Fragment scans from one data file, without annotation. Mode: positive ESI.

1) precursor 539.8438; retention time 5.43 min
102.0671	414
124.0797	305
133.0856	999
146.0933	129
155.0984	157
177.1119	609
199.1240	158
221.1373	360
243.1491	245
265.1641	146
270.8398	132
295.6889	85
300.1887	81
305.8647	73
309.1900	100
344.2185	75
361.7274	89
393.9164	70
397.2425	94
531.3320	148
531.5844	206
531.8326	104
532.0839	111
535.5859	152
535.8362	155
536.0878	194
536.3364	69
537.0762	83

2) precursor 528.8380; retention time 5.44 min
102.0661	256
124.0799	379
133.0849	999
146.0926	244
155.0981	279
168.1047	137
177.1114	825
199.1238	461
221.1378	568
243.1511	356
254.1402	97
256.1583	128
265.1635	347
270.8392	248
295.6917	144
300.1902	138
309.1885	144
314.8647	182
315.1994	107
317.7027	150
335.2176	100
339.7170	130
520.3238	269
520.5770	223
521.0737	157
524.5809	158
524.8327	148
525.0839	155

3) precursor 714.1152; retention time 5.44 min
102.0668	143
124.0794	174
131.0632	40
133.0854	397
134.0875	53
146.0891	111
155.0971	176
156.1067	54
177.1107	304
178.1129	59
190.1153	52
199.1250	63
221.1349	146
243.1492	47
265.1612	47
295.6868	48
309.1904	39
702.4290	54
708.1052	192
708.4407	278
708.7783	144
709.1027	139
712.5952	39
714.1163	999

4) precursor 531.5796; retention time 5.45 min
102.0665	259
124.0796	269
133.0848	999
134.0894	124
146.0941	113
155.0978	281
166.0889	115
168.1058	165
177.1118	943
199.1246	494
221.1386	671
243.1503	543
265.1631	556
270.8383	150
285.8426	170
287.1723	176
295.6899	218
300.1893	218
309.1903	117
314.8670	214
315.1933	218
317.7038	217
353.2146	180
397.2403	185
520.3191	113
520.5741	364
524.5743	143
524.8313	208

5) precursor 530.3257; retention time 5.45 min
102.0661	306
124.0793	320
133.0851	999
146.0936	112
155.0978	314
177.1105	635
190.1197	106
199.1252	255
221.1373	530
243.1494	304
256.1693	98
265.1641	388
270.8355	145
287.1755	162
295.6918	293
300.1894	161
305.8651	122
309.1900	181
317.7023	129
344.2128	103
353.2172	113
397.2430	196
520.3292	277
520.5748	188
520.8246	161
521.0770	122
524.8307	200
525.0818	98

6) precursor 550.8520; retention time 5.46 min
102.0670	494
124.0805	414
131.0708	100
133.0860	999
146.0926	238
155.0984	211
168.1083	117
177.1115	588
178.1142	95
199.1250	223
221.1375	547
243.1516	261
265.1637	202
270.8407	96
295.6913	108
300.1902	136
309.1895	125
317.7056	160
320.8761	113
542.3367	281
542.5873	292
542.8401	242
543.0862	112
546.5937	234
546.8440	360
547.0985	279
547.3438	196
550.8486	115

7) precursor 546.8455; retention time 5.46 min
102.0665	446
124.0796	411
133.0858	999
146.0931	199
155.0990	88
175.0960	76
177.1118	480
190.1165	73
199.1245	130
221.1380	347
243.1503	200
256.1634	90
265.1647	186
270.8381	91
295.6935	107
300.1864	85
305.8647	69
309.1906	67
314.8600	99
317.7007	89
328.9572	68
339.7118	62
349.8933	64
353.2241	74
459.2795	57
542.3347	73
542.5878	68
546.8421	71

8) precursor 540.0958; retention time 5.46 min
102.0667	333
124.0793	243
131.0732	105
133.0853	999
146.0919	136
155.0978	189
177.1104	623
199.1228	288
221.1381	707
222.1395	123
243.1483	263
252.1652	110
265.1616	195
270.8393	194
287.1779	158
300.1917	95
309.1879	110
317.7027	96
344.2238	115
353.2137	92
361.7305	115
397.2411	99
531.3273	99
531.5829	166
531.8311	138
535.5901	235
535.8381	199
536.0901	163

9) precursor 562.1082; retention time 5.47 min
102.0672	390
124.0807	324
133.0859	999
146.0936	114
155.0988	225
177.1123	564
199.1247	168
221.1384	397
243.1523	185
265.1634	159
270.8394	108
295.6908	124
300.1945	96
309.1899	129
314.8676	155
317.7016	116
344.2173	148
350.2292	117
361.7328	98
553.3420	262
553.5955	222
553.8481	153
557.6018	470
557.8505	434
558.1046	244
558.3521	296
558.8402	152
562.1063	188

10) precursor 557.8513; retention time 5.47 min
102.0667	293
124.0804	202
133.0854	999
146.0927	190
155.0987	248
177.1117	879
190.1222	101
199.1236	490
219.1246	120
221.1373	864
243.1487	334
265.1657	361
270.8402	208
271.1696	155
287.1780	138
291.1927	151
295.6900	135
300.1902	138
305.8658	140
309.1906	158
314.8663	205
339.7158	114
344.2157	138
379.2410	105
383.7444	104
553.3455	182
553.5947	220
557.8482	193

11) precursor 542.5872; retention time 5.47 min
102.0673	346
124.0800	261
133.0850	999
146.0935	120
155.0992	350
168.1070	122
177.1122	621
178.1144	130
199.1247	249
221.1367	440
232.1286	141
243.1501	277
256.1649	130
265.1641	380
270.8380	219
295.6884	170
300.1904	162
309.1895	183
314.8630	143
317.7032	144
339.7161	125
344.2234	144
353.2133	166
531.5822	137
531.8322	116
535.5821	122
535.8448	183
536.0895	120

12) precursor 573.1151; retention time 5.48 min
102.0669	312
124.0803	375
133.0857	999
146.0928	179
155.0977	154
177.1115	527
199.1239	126
221.1373	260
243.1496	119
265.1638	113
295.6888	110
300.1891	122
317.7040	84
339.7169	85
349.8906	70
564.3521	221
564.6017	278
564.8503	211
565.0981	102
568.6075	380
568.8588	456
569.1091	292
569.3565	120
569.6154	92
569.8477	76
570.0971	75
570.3440	69
573.1131	141

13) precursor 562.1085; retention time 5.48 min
102.0669	446
124.0793	428
133.0855	999
146.0927	144
155.0968	188
177.1115	711
199.1253	326
221.1379	490
243.1490	268
256.1617	155
265.1649	276
287.1766	132
295.6918	171
300.1887	193
309.1904	206
317.7046	154
335.2169	158
339.7140	215
353.2178	181
553.3456	227
553.5941	291
553.8430	142
557.5998	248
557.8518	495
558.1005	451
558.3521	183
558.8440	144
562.1047	164

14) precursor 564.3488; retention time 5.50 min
102.0666	431
124.0797	588
133.0851	999
134.0886	141
146.0933	308
155.0982	354
168.1041	103
177.1114	882
199.1241	298
221.1372	541
243.1516	229
256.1619	112
265.1632	262
274.1750	109
295.6891	116
309.1909	132
315.1989	119
317.7003	127
344.2144	116
553.3441	146
553.5956	182
553.8464	209
554.0954	125
557.6006	185
557.8519	301
558.1005	336
562.1098	117
562.3577	174

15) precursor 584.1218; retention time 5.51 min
102.0667	354
124.0798	400
131.0694	66
133.0857	999
134.0874	66
146.0925	166
155.0986	166
168.1058	80
177.1116	595
190.1192	64
199.1233	146
221.1373	280
243.1508	131
265.1629	164
295.6907	119
300.1901	71
305.8645	65
314.8666	76
575.3550	191
575.6085	190
575.8571	189
579.6136	374
579.8631	437
580.1163	361
580.3646	159
580.6106	75
580.8591	66
584.1205	247

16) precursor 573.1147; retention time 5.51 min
102.0665	464
111.0710	116
117.0894	93
124.0797	415
131.0685	96
133.0854	999
134.0885	59
146.0932	216
155.0972	168
168.1071	82
177.1117	565
199.1223	115
221.1374	191
243.1495	132
256.1640	65
265.1637	94
300.1868	79
309.1913	75
314.8645	64
353.2172	73
397.2429	83
564.3489	114
564.5992	143
568.6045	208
568.8591	251
569.1104	215
569.3615	111
573.1152	115

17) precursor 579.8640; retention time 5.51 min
102.0663	363
124.0794	152
131.0685	107
133.0852	967
146.0916	251
155.0990	129
168.1069	130
177.1114	999
190.1168	103
199.1240	426
221.1371	484
243.1498	373
265.1642	183
270.8360	141
287.1778	134
291.1866	143
295.6896	299
300.1893	151
309.1957	153
314.8640	162
317.7021	141
329.8755	103
335.2163	167
344.2219	107
353.2133	181
379.2439	172
575.3560	145
579.8607	311

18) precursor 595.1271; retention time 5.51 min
102.0662	372
124.0796	469
133.0855	999
146.0931	212
155.0998	239
168.1049	117
177.1119	568
199.1247	179
221.1375	461
243.1507	227
265.1635	155
270.8396	107
295.6876	140
305.8660	117
353.2145	134
586.3629	237
586.6144	409
586.8644	386
587.1170	160
590.6191	792
590.8691	876
591.1229	695
591.3719	402
591.6172	126
591.8606	130
592.1107	196
592.3585	136
595.1270	452

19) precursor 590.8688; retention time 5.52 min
102.0663	409
124.0790	401
133.0857	999
134.0912	105
146.0908	135
155.0979	117
168.1041	162
177.1113	799
199.1241	269
221.1386	481
243.1495	228
256.1678	124
265.1626	163
291.1908	101
295.6912	190
296.1871	108
300.1880	140
309.1878	100
314.8665	113
317.7046	153
329.8727	160
335.2176	200
339.7154	105
344.2200	99
358.8852	113
586.3558	253
586.8644	121
590.8691	461

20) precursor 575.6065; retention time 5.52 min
102.0670	352
124.0795	354
131.0690	149
133.0854	999
134.0891	145
146.0918	330
155.0988	249
177.1113	958
199.1263	361
221.1382	537
243.1501	410
256.1658	169
265.1624	258
295.6877	204
300.1899	359
314.8631	171
344.2151	147
361.7242	148
379.2428	156
397.2451	145
564.3516	276
568.6082	240
568.8568	546
569.1038	186
569.3582	180
569.8494	194
573.1119	167
573.3674	305

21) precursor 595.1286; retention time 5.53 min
102.0671	292
111.0706	102
117.0877	79
124.0790	338
131.0723	97
133.0855	999
146.0926	163
155.0968	126
168.1048	98
177.1111	619
199.1234	141
221.1387	432
243.1528	146
265.1639	179
287.1781	104
295.6932	128
317.7028	146
335.2095	91
339.7155	80
586.3614	218
586.6108	335
586.8627	136
587.1150	116
590.6199	547
590.8706	590
591.1223	535
591.3708	300
595.1271	369

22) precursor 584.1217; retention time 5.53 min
102.0671	432
124.0799	575
133.0851	999
146.0940	212
155.0970	424
168.1048	155
177.1126	820
178.1146	177
190.1198	138
199.1245	350
221.1384	513
243.1495	360
265.1616	366
270.8413	150
291.1878	179
300.1867	168
314.8669	189
575.3574	326
575.6105	278
575.8524	175
576.1149	181
579.6127	791
579.8633	543
580.1143	454
580.3644	268
580.6232	148
580.8604	251
584.1193	460

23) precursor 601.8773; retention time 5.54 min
102.0670	425
111.0711	124
117.0901	107
124.0802	332
133.0849	999
134.0878	123
146.0926	239
168.1061	121
175.0953	103
177.1110	670
199.1245	308
221.1376	486
243.1497	283
265.1635	197
270.8386	125
300.1859	120
305.8628	118
314.8666	155
315.1998	206
317.7030	146
335.2167	129
339.7171	114
353.2220	128
361.7297	109
597.3689	186
597.6209	238
597.8773	157
601.8823	410

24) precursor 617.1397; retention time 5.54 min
102.0668	357
124.0799	381
133.0857	999
146.0925	220
155.0977	175
177.1115	565
178.1152	82
199.1245	121
221.1379	315
243.1510	107
265.1642	126
295.6916	93
305.8660	85
309.1891	84
349.8931	78
608.3782	184
608.6255	213
608.8772	149
609.1261	86
612.6326	662
612.8833	852
613.1349	678
613.3861	464
613.6355	196
613.8754	160
614.1268	127
614.6223	81
617.1407	828

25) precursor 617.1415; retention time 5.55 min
102.0678	382
124.0802	353
133.0862	999
134.0874	56
146.0925	215
155.0981	211
168.1064	82
177.1119	559
199.1223	84
221.1374	185
243.1500	114
265.1635	108
295.6892	83
300.1898	69
314.8661	62
335.2157	79
608.3763	112
608.6247	190
608.8810	136
609.1219	68
612.6340	368
612.8823	708
613.1357	481
613.3835	337
613.6359	125
613.8760	61
614.1212	76
617.1404	532

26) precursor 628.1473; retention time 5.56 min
102.0666	239
124.0795	273
131.0690	54
133.0859	999
134.0882	64
146.0930	201
155.0975	144
177.1119	522
178.1133	63
199.1244	92
221.1366	234
243.1490	73
265.1639	78
295.6905	83
317.7036	61
619.3823	144
619.6329	117
619.8835	194
620.1331	73
623.6408	529
623.8900	722
624.1418	579
624.3921	277
624.6447	112
624.8906	118
625.1310	83
625.3789	75
628.1470	750

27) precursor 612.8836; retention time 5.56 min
102.0675	363
124.0814	426
133.0852	999
146.0930	187
155.0962	212
168.1057	134
175.0954	99
177.1107	602
199.1252	199
221.1379	377
243.1510	261
265.1678	277
271.1705	89
274.1785	101
291.1920	85
295.6912	124
300.1872	173
305.8632	114
309.1866	126
349.8889	182
361.7261	101
379.2390	118
383.7434	158
608.3746	266
608.6226	208
608.8764	90
609.1386	88
612.8839	460

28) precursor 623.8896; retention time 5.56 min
102.0668	283
124.0792	245
133.0852	999
146.0917	244
155.0968	229
168.1040	124
177.1113	534
199.1242	145
221.1373	314
243.1497	145
265.1629	189
270.8394	125
291.1902	81
295.6874	110
300.1900	135
306.1989	106
314.8649	82
317.7055	122
335.2163	82
339.7213	122
344.2135	98
349.8906	127
353.2138	85
361.7282	86
619.3846	162
619.6321	163
619.8826	144
623.8897	467

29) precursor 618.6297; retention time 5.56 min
102.0665	308
124.0799	338
133.0853	999
134.0881	92
146.0927	186
155.0981	219
168.1046	119
177.1109	636
199.1246	117
221.1376	207
243.1510	151
265.1643	109
295.6902	97
317.7015	94
335.2168	85
339.7149	99
344.2184	85
383.7441	105
608.3773	155
608.6313	116
608.8783	164
612.6332	442
612.8830	456
613.1335	546
613.3842	191
613.6359	215
613.8746	91
616.8901	477

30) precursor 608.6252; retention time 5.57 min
102.0670	460
124.0793	518
133.0855	999
146.0918	359
155.0975	218
177.1115	748
199.1249	174
221.1381	236
243.1512	122
265.1630	125
270.8419	158
300.1927	206
309.1878	112
353.2207	118
383.7396	134
397.2408	109
597.3670	223
597.6223	192
597.8749	134
601.6290	502
601.8810	318
602.1276	348
602.3818	313
602.8702	188
605.8826	237
606.1380	379
606.3863	286
606.6365	284

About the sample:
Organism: Homo sapiens
MS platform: maXis
Study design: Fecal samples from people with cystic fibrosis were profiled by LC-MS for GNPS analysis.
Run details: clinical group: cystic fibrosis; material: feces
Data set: CF Fecal study
